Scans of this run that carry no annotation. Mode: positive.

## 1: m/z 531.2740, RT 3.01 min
strong (>30%): 119.086 531.275
medium (5-30%): 133.065 263.129 307.120 397.200 411.182
weak (<5%): 135.081 235.148 237.164 243.103 261.114 279.123

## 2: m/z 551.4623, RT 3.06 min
strong (>30%): 533.458 551.458
medium (5-30%): 164.920 265.214 279.228 379.278 417.369 491.194 491.271 491.333 497.436 515.444 534.284 534.450
weak (<5%): 59.064 88.114 141.045 393.293 419.381 421.334 491.174 497.447

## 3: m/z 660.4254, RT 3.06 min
strong (>30%): 660.423
medium (5-30%): 88.113
weak (<5%): 161.129 184.077 313.272 369.233 387.234 387.248 483.358 484.360 554.257 573.315 573.339 619.203 622.454 625.456 625.486 642.383 643.403 643.461 643.487 658.241

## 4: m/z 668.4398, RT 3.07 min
strong (>30%): 323.226 608.503 668.439
medium (5-30%): 59.063 309.210 310.214 324.230 384.253 651.531
weak (<5%): 100.113 279.229 293.162 367.281 507.261 569.385 607.478 607.504 608.407 608.430 632.176 651.307 651.348

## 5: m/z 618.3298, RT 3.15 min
strong (>30%): 618.331
weak (<5%): 337.236 338.239 559.168 616.369

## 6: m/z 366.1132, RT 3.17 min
strong (>30%): 88.113 223.107 265.127 279.092 282.183 296.915 306.236 324.193 325.231 331.238
medium (5-30%): 82.025 89.058 199.091 201.053 265.184 279.110 283.192 314.932 325.212 331.297 331.945 349.297

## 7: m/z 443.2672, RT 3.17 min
strong (>30%): 323.225
medium (5-30%): 309.210 383.245 383.284
weak (<5%): 341.237

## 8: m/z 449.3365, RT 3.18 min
strong (>30%): 59.063 367.282 449.338
medium (5-30%): 104.993 307.249 315.224 389.263 414.328 432.341
weak (<5%): 372.101 393.065 413.373 431.382

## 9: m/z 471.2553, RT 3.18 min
strong (>30%): 471.254
medium (5-30%): 328.293 413.268 436.290
weak (<5%): 165.032 323.220 327.290 329.241 435.292 436.384 454.297 454.334

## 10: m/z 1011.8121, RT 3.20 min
strong (>30%): 667.517 1011.812
medium (5-30%): 727.538
weak (<5%): 309.210 635.492 653.504 951.784

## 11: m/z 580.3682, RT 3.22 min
strong (>30%): 219.174
medium (5-30%): 544.474 545.168 545.485 562.492 563.331 563.460
weak (<5%): 88.112 184.073 279.225 281.050 355.069 367.281 499.450 520.179 520.248 520.303 527.487 539.204 563.184 563.436 563.514

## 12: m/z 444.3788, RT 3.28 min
strong (>30%): 59.063 444.381
medium (5-30%): 323.225 324.232 409.366 427.306
weak (<5%): 74.099 88.114 100.113 185.114 185.122 310.214 315.180 315.251 363.362 381.369 384.254 384.277 391.351 399.255 409.348 427.378

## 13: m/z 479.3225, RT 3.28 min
strong (>30%): 88.114
medium (5-30%): 89.117 479.325
weak (<5%): 59.063

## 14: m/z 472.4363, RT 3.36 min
strong (>30%): 102.128 413.264 414.269 472.433
medium (5-30%): 301.147 389.198 419.384 437.313 437.400 455.234
weak (<5%): 60.083 88.114 100.118 277.219 405.351 419.365 455.310

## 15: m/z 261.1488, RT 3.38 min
strong (>30%): 98.976 99.978 201.065
medium (5-30%): 54.993 73.033 139.005 140.001 140.996 141.008 159.029 160.001 160.038 162.123 177.061 178.061 201.025 220.066 244.126
weak (<5%): 99.993 200.062

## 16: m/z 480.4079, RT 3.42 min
strong (>30%): 88.114 89.117
medium (5-30%): 90.121 463.392
weak (<5%): 223.068 239.143 297.081 338.205 393.231 414.278 420.249 462.393

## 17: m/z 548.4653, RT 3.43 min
strong (>30%): 531.273
medium (5-30%): 119.085 133.066 263.127 397.203 411.181 531.442 548.458
weak (<5%): 251.201 279.226 307.116 513.428

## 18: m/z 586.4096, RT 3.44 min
strong (>30%): 569.381 586.412
medium (5-30%): 119.085 135.079 551.407
weak (<5%): 155.192 196.146 281.143 425.314

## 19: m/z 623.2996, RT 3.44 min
strong (>30%): 623.300
medium (5-30%): 59.064 563.213
weak (<5%): 88.116 184.077 185.074 233.075 233.095 325.219 413.273 503.382 563.323 578.481 581.249 582.352 588.508 606.480 621.309

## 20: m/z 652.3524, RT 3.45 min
strong (>30%): 652.352
medium (5-30%): 88.113
weak (<5%): 250.175 261.109 477.995 592.373 599.497 616.163 617.497 635.240 635.286 635.350

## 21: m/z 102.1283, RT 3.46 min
strong (>30%): 60.048 60.084 102.130
weak (<5%): 53.008 57.073 58.068 74.098

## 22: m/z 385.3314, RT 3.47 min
strong (>30%): 385.331
medium (5-30%): 88.113 368.360
weak (<5%): 59.063 67.060 83.051 95.083 102.131 109.103 110.109 111.041 123.120 124.125 137.135 280.978 297.218 298.216 332.323 350.355 367.240 367.342 368.290

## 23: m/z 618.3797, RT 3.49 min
strong (>30%): 618.376
medium (5-30%): 88.113 559.168
weak (<5%): 228.267 391.294 531.271 558.182

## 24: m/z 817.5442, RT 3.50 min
strong (>30%): 184.073 799.560 799.587
medium (5-30%): 88.111 185.073 252.164 413.264 414.260 415.267 426.326 427.318 614.162 718.419 757.334 799.525

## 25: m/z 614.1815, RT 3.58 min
strong (>30%): 614.180
medium (5-30%): 281.246 555.167 597.510
weak (<5%): 119.086 151.109 245.230 263.242 267.000 299.258 317.269 355.067 413.271 429.239 489.049 496.157 554.173 561.490 569.335 579.500 597.127 597.392

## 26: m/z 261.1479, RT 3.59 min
strong (>30%): 98.975 99.981 140.002 141.002 201.054
medium (5-30%): 54.990 88.116 89.116 129.053 158.992 159.031 160.008 160.044 173.096 178.062 201.034 201.065 244.128

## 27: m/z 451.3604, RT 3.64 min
strong (>30%): 59.062 60.084
medium (5-30%): 60.067 61.085 88.112 123.121 149.024 150.029 279.231 308.206 348.316 364.244 391.245 392.284 392.296 415.399 433.344 433.364 433.410 434.369
weak (<5%): 151.107 255.290

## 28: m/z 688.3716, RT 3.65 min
strong (>30%): 551.284 671.337 688.366
medium (5-30%): 105.071 149.021 285.170 391.282 431.228 503.312 511.250 549.267 625.415
weak (<5%): 177.121 245.100 269.123 271.129 403.207 411.204 413.216 483.183 483.378 533.263

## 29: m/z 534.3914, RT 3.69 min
strong (>30%): 88.112 534.392
medium (5-30%): 397.041 413.281 419.171 517.434
weak (<5%): 87.062 88.081 100.115 143.117 143.156 144.119 427.083 427.093 439.117 451.223 463.266 516.353 517.208

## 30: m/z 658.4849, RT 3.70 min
strong (>30%): 658.487
medium (5-30%): 177.090
weak (<5%): 100.118 133.064 268.184 317.179 349.272 459.253 597.413 598.425 616.176 617.177 617.203

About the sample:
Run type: pooled QC
Method: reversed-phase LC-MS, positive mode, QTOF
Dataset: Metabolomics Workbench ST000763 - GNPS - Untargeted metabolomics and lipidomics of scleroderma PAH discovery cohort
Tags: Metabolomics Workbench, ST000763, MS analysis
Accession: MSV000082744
